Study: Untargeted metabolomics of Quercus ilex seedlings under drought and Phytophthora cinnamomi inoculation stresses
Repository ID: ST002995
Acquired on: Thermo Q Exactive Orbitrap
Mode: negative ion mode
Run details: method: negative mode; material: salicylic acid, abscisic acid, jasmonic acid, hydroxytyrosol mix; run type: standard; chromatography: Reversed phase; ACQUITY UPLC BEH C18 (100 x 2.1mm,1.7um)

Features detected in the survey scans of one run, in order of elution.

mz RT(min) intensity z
128.9283 1.73 8.1e4 -
251.0772 1.73 8.1e4 -
132.9463 1.75 3.4e5 -
188.9075 1.75 1.0e5 -
348.8429 1.75 9.6e4 -
112.9990 1.76 1.8e5 -
97.4235 1.77 1.3e5 -
113.1532 1.77 1.3e5 -
113.5566 1.79 4.8e5 -
112.4182 1.79 4.7e5 -
202.9070 1.79 1.7e5 -
278.8549 1.79 1.3e5 -
262.9116 1.79 8.3e4 -
89.0244 1.80 1.0e6 -
189.0404 1.80 6.8e5 -
261.8508 1.80 3.7e5 -
346.8426 1.80 8.2e4 -
112.4201 1.81 2.4e5 -
354.8505 1.81 1.0e5 -
132.9001 1.83 9.6e4 -
75.0087 1.85 6.2e5 -
118.9266 1.85 6.1e5 -
196.9408 1.85 3.4e5 -
160.8926 1.85 1.9e5 -
126.0274 1.85 1.6e5 -
113.5539 1.85 1.1e5 -
298.8670 1.85 1.1e5 -
123.0449 1.85 9.4e4 -
215.0328 1.85 8.7e4 -
316.9069 1.85 8.1e4 -
98.9737 1.87 6.8e5 -
170.9413 1.87 4.1e5 -
563.7704 1.87 1.4e5 -
114.9515 1.87 1.4e5 -
267.8166 1.87 9.6e4 -
235.0457 1.87 8.9e4 -
532.8410 1.87 8.7e4 -
112.4169 1.91 2.8e5 -
203.9060 1.91 1.7e5 -
178.9400 1.91 9.7e4 -
221.0551 1.91 9.4e4 -
117.0555 1.91 9.3e4 -
109.0294 1.92 8.8e5 -
112.9969 1.92 2.0e5 -
487.7756 1.92 1.2e5 -
127.0149 1.92 9.3e4 -
89.0244 1.94 8.8e5 -
199.9359 1.94 2.5e5 -
113.1533 1.94 1.5e5 -
232.9317 1.94 8.6e4 -
411.8330 1.94 8.2e4 -
118.9266 1.96 5.2e5 -
113.5557 1.96 3.2e5 -
178.8841 1.96 9.4e4 -
254.8845 1.96 8.1e4 -
97.4242 1.98 1.1e5 -
208.9309 1.98 9.3e4 -
113.5574 1.99 4.2e5 -
113.0121 1.99 1.3e5 -
229.8739 1.99 1.2e5 -
387.8621 1.99 1.0e5 -
432.7726 1.99 8.1e4 -
99.9256 2.02 3.1e5 -
216.8537 2.02 2.1e5 -
159.8937 2.02 1.7e5 -
439.8338 2.02 1.3e5 -
341.8576 2.02 1.3e5 -
250.8661 2.02 9.8e4 -
96.5187 2.03 1.0e5 -
118.9266 2.06 5.5e5 -
113.5584 2.06 2.4e5 -
113.0256 2.07 3.5e5 -
410.7909 2.10 1.5e5 -
113.1535 2.10 1.1e5 -
111.9976 2.10 8.3e4 -
75.0087 2.11 5.3e5 -
381.8110 2.11 9.4e4 -
112.4218 2.16 8.5e4 -
281.8456 2.19 1.2e5 -
98.9738 2.21 6.5e5 -
118.9266 2.22 5.1e5 -
110.0327 2.22 9.1e4 -
75.0087 2.23 5.7e5 -
113.0261 2.25 1.4e5 -
208.9310 2.26 9.0e4 -
183.8865 2.26 8.8e4 -
190.8883 2.27 1.2e5 -
311.8331 2.27 8.6e4 -
296.8714 2.30 2.4e5 -
284.8685 2.31 1.7e5 -
112.9717 2.34 1.2e5 -
113.0002 2.34 1.1e5 -
78.9569 2.34 8.2e4 -
96.9661 2.38 4.3e5 -
113.5574 2.38 4.1e5 -
112.4180 2.38 4.1e5 -
113.0033 2.38 1.3e5 -
113.0119 2.38 1.2e5 -
96.5190 2.38 9.6e4 -
98.9738 2.41 5.9e5 -
200.9331 2.41 2.5e5 -
205.9020 2.41 1.3e5 -
89.0244 2.42 8.3e5 -
112.4197 2.43 2.7e5 -
113.5539 2.43 1.4e5 -
286.9086 2.43 1.1e5 -
113.0242 2.45 5.2e5 -
139.0036 2.46 2.7e5 -
116.9326 2.46 1.2e5 -
112.9685 2.48 1.1e5 -
112.9594 2.49 1.2e5 -
93.0078 2.49 8.7e4 -
75.0087 2.50 6.0e5 -
113.0261 2.50 1.5e5 -
117.9359 2.50 1.0e5 -
379.8218 2.50 9.4e4 -
283.8347 2.53 8.7e4 -
116.9329 2.54 1.3e5 -
96.9663 2.56 4.5e5 -
112.9452 2.56 2.8e5 -
426.8067 2.58 1.4e5 -
184.8896 2.58 8.4e4 -
118.9266 2.60 5.3e5 -
127.0034 2.60 1.4e5 -
164.8953 2.61 1.0e5 -
162.8933 2.64 2.6e5 -
113.1535 2.64 1.4e5 -
563.7705 2.64 9.6e4 -
269.1393 2.64 9.5e4 -
169.9073 2.64 9.2e4 -
113.5544 2.65 1.1e5 -
208.9310 2.68 8.9e4 -
154.0227 2.69 1.8e5 -
112.4168 2.70 3.4e5 -
135.9017 2.72 9.0e4 -
75.0087 2.73 6.1e5 -
161.9257 2.75 9.6e4 -
199.8992 2.75 8.7e4 -
232.9318 2.75 8.6e4 -
411.8330 2.76 8.4e4 -
283.9131 2.77 9.9e4 -
98.9738 2.79 5.8e5 -
118.9266 2.79 4.7e5 -
236.9298 2.80 3.5e5 -
113.5542 2.80 2.2e5 -
113.1533 2.80 1.5e5 -
242.8949 2.80 1.3e5 -
161.8939 2.81 1.1e5 -
113.5560 2.83 5.3e5 -
112.4194 2.83 5.2e5 -
113.0116 2.83 1.3e5 -
409.8441 2.83 8.4e4 -
111.0090 2.84 1.7e5 -
208.0541 2.85 1.9e5 -
233.8601 2.85 8.8e4 -
171.0661 2.85 8.5e4 -
116.9323 2.87 1.3e5 -
84.9907 2.87 8.6e4 -
113.0118 2.88 1.6e5 -
242.8951 2.88 9.7e4 -
89.0243 2.89 8.4e5 -
181.0142 2.89 4.3e5 -
309.9008 2.89 1.0e5 -
157.0505 2.91 8.8e4 -
201.9324 2.91 8.4e4 -
113.5707 2.92 1.7e5 -
97.4239 2.92 9.7e4 -
112.4200 2.95 3.2e5 -
112.9989 2.96 1.7e5 -
89.0244 2.98 9.5e5 -
75.0087 2.99 6.0e5 -
118.9266 2.99 5.2e5 -
112.9595 2.99 1.7e5 -
113.1530 2.99 1.5e5 -
233.9475 2.99 9.3e4 -
113.5568 3.02 6.3e5 -
112.4179 3.02 6.3e5 -
96.5191 3.02 1.1e5 -
97.4234 3.02 1.0e5 -
365.8840 3.02 9.1e4 -
113.0241 3.03 5.2e5 -
99.9256 3.03 2.7e5 -
89.0244 3.04 9.0e5 -
197.9632 3.04 1.4e5 -
113.5583 3.06 3.2e5 -
215.0561 3.06 8.1e4 -
118.9266 3.07 5.8e5 -
427.8491 3.07 8.9e4 -
199.8992 3.07 8.9e4 -
89.0244 3.10 1.0e6 -
85.0294 3.10 1.0e5 -
157.0505 3.10 9.4e4 -
154.9281 3.11 1.1e6 -
75.0087 3.11 6.0e5 -
129.0192 3.12 3.8e5 -
99.0087 3.12 1.8e5 -
113.1225 3.12 1.4e5 -
112.4197 3.14 4.1e5 -
195.9059 3.15 8.8e4 -
203.0561 3.16 6.4e5 -
